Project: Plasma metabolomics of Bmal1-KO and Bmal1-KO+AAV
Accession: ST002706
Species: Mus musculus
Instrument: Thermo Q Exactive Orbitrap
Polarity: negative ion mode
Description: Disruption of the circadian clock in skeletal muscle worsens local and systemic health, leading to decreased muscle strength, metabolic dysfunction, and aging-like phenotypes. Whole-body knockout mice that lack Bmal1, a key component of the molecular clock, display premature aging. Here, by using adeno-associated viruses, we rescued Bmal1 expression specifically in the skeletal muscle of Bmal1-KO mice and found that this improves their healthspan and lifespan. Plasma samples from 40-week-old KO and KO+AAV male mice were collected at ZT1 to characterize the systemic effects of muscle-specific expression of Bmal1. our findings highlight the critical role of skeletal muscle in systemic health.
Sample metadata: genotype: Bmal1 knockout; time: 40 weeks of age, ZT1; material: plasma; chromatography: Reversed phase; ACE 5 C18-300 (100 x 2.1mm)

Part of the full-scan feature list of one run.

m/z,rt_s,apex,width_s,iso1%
431.244,798,2.7e5,5,-
224.093,798,2.2e5,3,-
556.301,798,1.9e5,7,-
475.306,798,1.7e5,3,28
555.307,798,1.6e5,6,-
429.301,799,1.2e5,3,33
554.302,799,5.1e5,7,-
295.227,799,2.7e5,4,21
266.103,799,1.4e5,3,21
377.196,800,2.1e5,5,26
386.236,800,1.9e5,4,-
309.174,800,3.5e5,4,-
700.305,800,1.5e5,7,37
75.008,800,1.3e5,130,-
157.012,801,6.7e5,25,4
502.293,801,2.3e5,3,30
277.180,802,3.5e5,3,18
201.038,802,9.7e4,23,-
614.344,802,4.0e5,4,38
277.144,802,3.2e5,6,16
526.293,802,6.7e5,3,28
271.228,804,3.5e5,4,19
257.176,805,1.7e5,3,14
174.956,805,7.0e5,22,4
229.181,806,1.5e5,4,14
552.330,806,7.5e5,5,29
248.960,807,2.2e5,11,-
353.200,807,2.8e5,4,19
158.978,807,2.7e5,22,-
180.973,808,2.8e5,22,5
102.956,808,1.2e5,10,-
316.947,808,1.0e5,9,-
550.351,808,1.6e5,4,32
309.168,809,1.5e5,3,17
526.292,809,2.0e5,3,33
682.333,809,1.2e5,3,40
658.332,809,1.2e5,3,31
502.294,810,8.6e5,3,29
552.273,810,9.9e4,3,33
277.192,811,1.3e5,3,17
397.226,811,1.4e5,4,25
311.222,811,4.8e5,3,21
676.305,812,1.8e5,5,34
530.301,813,3.6e5,4,26
481.311,813,9.9e4,4,17
299.222,813,1.9e5,3,18
480.305,813,3.9e5,4,-
947.609,814,4.1e5,3,50
520.266,815,5.3e5,3,28
317.212,815,2.2e5,3,27
101.024,817,1.5e5,100,-
526.293,817,5.6e5,3,30
215.009,817,1.1e5,40,14
615.349,817,9.9e4,3,22
271.228,817,2.4e5,3,17
658.333,818,5.4e5,4,35
580.317,818,1.3e5,4,-
377.196,819,2.6e5,3,20
363.215,819,1.9e5,3,23
312.172,819,4.5e5,13,-
243.196,819,1.7e5,5,15
455.316,819,1.5e5,3,32
349.238,819,9.3e4,3,24
379.156,819,1.0e5,12,-
804.574,820,2.3e5,22,45
854.591,820,1.2e5,22,-
313.163,820,9.5e4,13,-
345.132,820,1.4e5,3,19
102.956,820,9.7e4,7,-
802.559,820,3.6e5,22,48
830.590,820,2.9e5,22,50
129.976,820,1.2e5,8,-
828.575,820,1.0e5,22,50
297.244,821,1.6e5,3,21
676.305,821,1.5e5,2,35
532.298,822,2.2e5,8,-
530.301,823,6.0e5,8,-
528.310,823,1.7e5,3,-
614.347,824,4.0e5,4,38
496.303,824,9.8e4,3,-
541.635,824,1.5e5,1,26
544.337,825,1.2e5,5,-
267.196,826,5.7e5,3,21
438.299,826,1.8e5,4,25
531.304,826,1.6e5,8,-
335.184,826,1.0e5,3,26
568.350,826,2.9e5,4,21
973.624,826,3.4e5,3,62
546.283,826,1.3e5,3,23
676.305,829,1.7e5,6,32
365.230,829,1.9e5,6,20
377.196,831,2.3e5,4,25
457.237,831,1.3e5,17,-
248.960,831,1.4e5,5,-
640.362,831,1.1e5,3,32
584.356,831,5.5e5,3,31
528.309,831,2.2e5,3,31
158.978,831,1.9e5,7,-
616.360,832,1.5e5,4,35
457.332,832,1.1e5,2,35
434.238,832,1.1e5,7,24
599.320,832,5.0e5,4,33
455.317,832,2.5e5,3,33
509.287,832,1.4e5,8,-
295.227,833,2.8e5,3,20
271.228,834,6.1e5,3,17
557.322,835,1.5e5,6,-
635.336,835,5.1e5,7,-
569.354,835,4.9e5,5,-
558.315,835,1.6e5,6,27
249.113,835,1.2e5,8,-
506.320,835,6.0e5,5,35
556.317,835,4.5e5,6,-
610.372,836,9.7e4,5,-
636.337,837,1.2e5,7,24
702.321,838,1.5e5,8,34
343.227,839,8.0e5,3,24
433.236,839,2.4e5,26,-
616.361,839,6.7e5,3,34
594.337,840,9.4e4,4,31
313.238,841,1.9e5,3,20
165.041,841,5.9e5,3,-
504.309,841,3.6e5,3,29
592.361,842,4.6e5,4,32
243.196,842,4.2e5,3,16
387.215,843,3.5e5,3,24
466.294,845,2.1e5,3,24
180.973,846,2.5e5,53,-
174.956,846,4.4e5,42,5
257.131,846,1.9e5,3,18
267.160,846,1.1e5,3,15
293.179,847,4.1e5,5,15
393.171,847,1.1e5,16,24
241.181,848,1.1e5,4,11
358.202,848,6.4e5,3,25
426.190,848,1.2e5,3,22
291.160,849,1.3e5,7,-
552.367,851,8.2e5,5,29
660.349,852,2.4e5,4,34
804.574,854,3.3e5,62,-
257.212,854,1.2e5,5,21
321.243,854,1.3e5,3,22
299.259,855,1.5e5,3,22
96.960,857,1.1e5,1,-
361.205,857,9.3e4,3,19
293.212,857,2.1e5,4,19
622.333,858,2.7e5,4,31
263.128,858,9.3e4,8,18
805.578,858,1.5e5,54,-
271.228,859,1.6e5,3,19
269.212,860,1.1e5,6,23
291.160,860,1.5e5,5,20
129.976,861,1.5e5,51,-
832.600,861,1.1e5,54,-
830.590,862,4.7e5,54,-
856.604,862,1.1e5,54,-
295.227,863,1.6e5,3,24
831.594,864,2.3e5,54,-
855.593,864,1.1e5,53,-
802.560,864,5.4e5,54,48
248.960,864,2.1e5,51,-
102.956,864,1.1e5,50,-
337.205,865,1.4e5,5,17
580.361,865,2.2e5,6,30
345.243,865,1.6e5,3,24
480.309,866,8.8e5,3,26
235.170,866,2.2e5,3,16
269.212,866,3.4e5,3,16
299.259,868,1.6e5,4,21
295.227,870,1.0e5,3,20
377.269,871,1.1e5,3,26
828.575,871,1.7e5,54,-
299.259,874,4.2e5,3,20
347.259,876,1.6e5,3,27
548.296,878,4.8e5,3,29
231.931,878,1.1e5,54,-
397.259,878,1.2e5,3,27
704.335,880,1.0e5,6,-
508.336,881,1.1e5,5,27
636.349,881,6.7e5,5,34
558.333,881,1.7e5,5,-
295.227,881,5.2e5,3,20
340.203,882,2.9e5,12,-
299.259,882,1.9e5,3,22
506.325,883,3.7e5,3,26
277.144,884,9.7e4,3,20
736.519,887,3.0e5,41,49
878.591,887,1.6e5,37,54
134.865,887,1.6e5,114,-
102.948,887,1.3e5,53,-
594.377,888,3.5e5,4,32
297.243,888,1.2e5,5,20
180.899,888,1.1e5,40,-
205.159,888,3.1e5,3,14
157.087,888,1.2e5,9,11
129.056,888,1.4e5,196,-
136.910,889,9.7e4,39,-
704.334,890,1.3e5,2,28
508.334,891,7.4e5,6,-
466.329,892,3.7e5,4,29
560.330,892,1.7e5,8,-
559.338,892,1.5e5,7,-
612.384,892,9.9e4,7,-
509.337,893,2.3e5,5,-
638.357,893,1.0e5,9,-
558.333,894,4.8e5,8,-
249.186,895,2.3e5,5,15
714.290,895,9.7e4,10,-
165.041,896,1.1e5,4,-
239.060,896,3.1e5,3,-
704.335,897,1.2e5,9,33
347.186,897,2.5e5,3,21
662.364,898,1.8e5,5,33
447.275,902,2.2e5,3,28
174.956,902,1.2e5,38,-
275.201,903,2.6e5,3,21
325.217,904,9.7e4,3,26
249.149,905,4.9e5,4,16
263.165,906,1.6e5,4,17
180.899,906,1.2e5,29,-
132.868,907,1.7e5,113,-
136.910,907,9.9e4,28,-
447.275,908,1.3e5,3,28
423.275,909,2.5e5,3,29
129.976,911,1.3e5,51,-
297.243,912,9.8e4,4,22
271.228,913,3.1e5,3,17
620.392,913,1.2e5,5,36
187.097,914,1.1e5,127,11
389.246,915,8.8e5,3,24
269.212,915,1.0e5,3,21
361.202,916,2.9e5,3,22
251.201,917,1.9e5,3,16
554.382,917,1.7e5,7,33
449.291,918,1.8e5,3,28
367.227,919,1.2e5,3,26
248.960,921,1.6e5,50,-
250.145,921,8.1e5,3,16
405.301,923,1.2e5,4,28
489.277,923,3.4e5,6,30
389.246,925,4.1e5,3,24
297.243,925,1.7e5,4,25
369.204,926,6.7e5,3,23
325.217,926,3.8e5,3,25
694.429,928,1.0e5,9,44
220.147,933,1.2e5,4,16
323.222,934,1.5e5,3,23
413.192,934,1.4e5,3,21
577.423,934,1.0e5,3,46
423.148,935,1.6e5,4,23
828.575,942,2.5e5,109,-
778.563,942,1.2e5,16,-
878.591,943,2.9e5,61,55
745.550,943,2.7e5,29,43
829.578,944,1.2e5,70,-
854.591,945,5.9e5,94,-
802.560,945,5.5e5,74,-
803.563,945,2.8e5,66,-
857.607,945,1.2e5,59,35
313.078,946,1.2e5,4,24
239.060,947,2.8e5,4,-
824.544,947,1.0e5,37,-
508.340,947,1.0e5,4,27
856.603,947,2.9e5,93,-
473.282,950,3.9e5,8,31
363.210,950,3.2e5,3,25
463.207,950,2.9e5,4,-
473.163,950,1.3e5,4,36
655.473,950,6.8e5,2,50
677.454,950,5.7e5,2,50
283.242,950,2.3e5,3,23
373.238,951,2.2e5,3,32
412.211,951,1.7e5,3,25
385.190,951,1.1e5,3,26
423.221,951,9.9e4,3,28
227.201,954,2.2e5,3,14
295.189,954,2.0e5,3,16
375.275,955,1.8e5,3,25
371.220,956,1.5e5,3,23
157.012,959,2.7e5,12,-
855.594,959,3.1e5,92,-
248.960,959,1.3e5,12,6
171.102,961,1.2e5,73,-
321.204,962,6.1e5,3,19
299.223,962,1.2e5,3,22
389.192,962,9.3e4,3,-
101.024,963,1.1e5,15,-
391.261,964,6.7e5,3,24
439.207,965,3.0e5,4,24
339.211,965,1.4e5,3,-
361.192,965,1.1e5,4,-
629.454,965,6.6e5,3,44
659.525,965,4.9e5,3,43
607.472,965,4.5e5,3,54
349.238,965,3.5e5,3,24
399.220,965,1.2e5,4,29
388.210,965,1.5e5,4,20
449.163,965,1.3e5,4,29
321.204,967,2.6e5,3,15
494.361,969,1.1e5,5,30
397.235,973,2.8e5,3,25
157.012,976,2.7e5,12,-
622.408,976,2.1e5,7,37
664.380,976,1.2e5,5,36
364.210,978,9.3e4,3,18
427.306,979,1.2e5,3,30
401.290,979,8.4e5,4,25
391.262,979,5.7e5,3,24
487.401,979,1.0e5,20,-
635.525,979,3.8e5,3,43
582.458,979,1.9e5,4,-
143.035,979,9.7e4,127,-
165.019,980,2.4e5,5,8
173.082,980,9.5e4,127,-
348.223,980,6.8e5,5,14
129.019,980,1.4e5,6,-
415.207,980,3.8e5,5,24
486.398,980,2.6e5,34,-
425.163,980,1.8e5,6,26
649.442,980,1.2e5,4,-
231.932,980,1.2e5,3,-
659.397,980,1.1e5,4,-
171.066,980,1.1e5,15,8
315.209,981,2.7e5,3,23
581.454,981,4.8e5,4,-
375.220,981,1.3e5,5,23
117.019,981,5.6e5,7,-
549.342,981,9.6e4,4,31
131.035,982,1.7e5,131,5
159.066,982,1.1e5,126,-
145.050,982,1.6e5,127,-
377.267,983,1.3e5,9,27
352.255,987,1.2e5,8,-
329.269,987,1.6e5,8,-
351.251,987,5.4e5,8,-
489.277,987,2.1e5,11,-
299.259,991,2.0e5,4,20
826.560,992,1.6e5,56,-
397.235,994,5.9e5,3,28
190.928,994,2.5e5,39,-
423.251,997,1.4e5,3,30
373.235,1000,2.8e5,3,24
367.264,1002,6.0e5,3,28
313.078,1006,2.0e5,3,29
165.041,1006,1.4e5,4,-
171.027,1011,9.8e4,26,-
157.012,1011,5.9e5,24,-
804.575,1012,7.8e5,85,-
113.989,1012,1.1e5,70,-
173.118,1014,3.2e5,126,10
117.056,1014,1.7e5,40,-
159.102,1014,1.3e5,40,-
805.579,1014,3.6e5,83,33
145.087,1014,2.0e5,41,-
305.248,1016,7.5e5,3,20
115.040,1016,1.4e5,223,-
187.134,1016,1.1e5,124,13
102.956,1016,1.4e5,41,-
399.251,1016,2.1e5,3,23
131.071,1016,1.9e5,39,-
180.973,1019,2.5e5,31,-
898.578,1019,2.2e5,31,-
103.040,1019,1.7e5,38,-
129.976,1019,1.4e5,30,-
173.926,1019,1.4e5,19,-
142.996,1019,9.6e4,27,-
99.925,1019,1.4e5,15,-
171.947,1019,1.1e5,15,-
144.923,1020,4.8e5,15,-
100.933,1020,2.4e5,16,-
75.008,1020,1.2e5,128,-
192.928,1020,9.5e4,30,-
115.921,1020,5.9e5,15,-
117.928,1020,2.2e5,16,-
248.960,1020,1.9e5,30,-
899.581,1020,1.2e5,31,-
146.923,1020,1.1e5,30,-
114.934,1020,9.9e4,16,-
122.036,1021,1.4e5,1,-
106.041,1021,1.2e5,2,-
124.015,1021,1.1e5,1,-
108.020,1021,1.1e5,1,-
90.009,1021,5.9e5,1,-
83.024,1021,4.2e5,2,3
120.020,1021,3.3e5,1,4
80.001,1021,2.6e5,2,3
116.025,1021,2.6e5,1,5
118.005,1021,2.0e5,1,6
92.025,1021,1.8e5,1,5
93.009,1021,1.7e5,2,4
89.014,1021,1.7e5,2,-
103.017,1021,1.2e5,1,6
141.020,1021,9.9e4,1,-
123.020,1021,9.4e4,2,5
73.016,1028,3.2e5,8,-
